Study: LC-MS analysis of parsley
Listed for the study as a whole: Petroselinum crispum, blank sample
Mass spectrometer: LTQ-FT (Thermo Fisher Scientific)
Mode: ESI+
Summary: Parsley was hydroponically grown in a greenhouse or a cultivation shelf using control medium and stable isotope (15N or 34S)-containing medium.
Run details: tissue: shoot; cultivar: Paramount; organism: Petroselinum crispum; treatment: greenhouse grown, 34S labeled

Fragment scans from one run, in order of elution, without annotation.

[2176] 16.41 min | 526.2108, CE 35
355.2416;100, 427.9520;72, 397.0557;55, 391.7164;51
482.1205;32, 350.2171;26, 435.0245;23, 334.3278;23
408.8410;22, 437.2879;19, 376.0687;13, 487.1788;12
365.2629;8

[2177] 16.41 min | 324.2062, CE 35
268.1022;100, 212.1163;2

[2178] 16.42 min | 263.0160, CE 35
245.0223;100, 228.0460;30, 245.9771;28, 216.9513;19
226.9009;16, 235.0134;11, 134.0303;8, 147.0252;7
205.9532;7, 244.1857;7, 234.1152;7, 247.1311;6
202.0616;5, 218.1157;5, 173.0348;5, 130.0712;4
175.1414;4, 136.9032;3, 247.9477;3, 163.0122;3
231.0402;3, 215.9546;3

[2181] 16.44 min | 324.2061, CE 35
268.1546;100, 212.0699;3

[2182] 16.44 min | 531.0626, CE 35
396.9548;100, 306.9963;29, 276.9880;18, 369.0625;17
336.8705;10, 350.9656;7, 394.9202;5, 309.0698;4
306.3260;4, 248.9754;3, 413.0055;2

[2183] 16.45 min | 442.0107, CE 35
308.1640;100, 424.0050;99, 307.1071;56, 424.8358;40
280.2379;36, 396.1874;32, 394.1694;30, 367.9402;20
422.2177;20, 249.0504;19, 360.0879;18, 397.4220;17
293.6760;16, 338.1447;16, 381.0390;16, 382.1313;15
405.3546;13, 222.0397;12, 378.0657;9, 300.2029;9
406.0161;6

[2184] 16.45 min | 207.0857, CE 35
188.9904;100, 150.9873;97, 133.0419;54, 145.0232;28
128.8849;25, 88.9483;23, 160.9354;17, 175.0761;16
146.9306;16, 191.0490;11, 176.0496;9, 179.0076;8
162.9354;8, 137.1394;7, 171.0567;6, 184.0676;6
127.0604;6, 164.9135;6, 162.0677;5, 122.9119;4
110.9460;4, 69.0075;3

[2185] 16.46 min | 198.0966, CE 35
96.9631;100, 82.9544;90, 179.9840;78, 81.0467;54
107.0348;50, 95.0796;48, 68.9131;48, 121.0393;44
92.9955;41, 114.0138;29, 128.0337;28, 99.9588;28
163.0618;27, 111.0456;26, 71.9020;20, 78.9528;19
85.9939;18, 67.0093;17, 125.1002;14, 109.1074;13
142.1240;12, 156.1358;11

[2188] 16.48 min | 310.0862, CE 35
181.0143;100, 163.9385;25, 235.0727;18, 292.1234;10
118.0591;5, 293.1715;2

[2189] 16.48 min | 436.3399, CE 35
390.9682;100, 390.2968;12, 392.0266;12, 418.0515;6
149.0325;5, 418.9728;3, 359.3726;3, 375.0290;3
277.7651;2, 273.9604;2, 210.1200;2, 286.3537;2

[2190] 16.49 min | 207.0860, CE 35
189.0641;100, 151.0670;94, 133.0697;52, 145.0656;26
89.0407;24, 128.9815;16, 146.9484;16, 161.0096;15
179.1715;12, 110.9782;10, 174.9314;7, 162.1031;7
184.0195;7, 190.9759;6, 126.9165;6, 176.1105;6
197.8527;5, 165.0015;5, 171.0362;4, 143.0828;4
68.8980;4, 163.0223;3

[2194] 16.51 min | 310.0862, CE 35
180.9792;100, 163.9422;23, 235.1309;14, 292.1923;7
145.9545;3, 293.1381;2
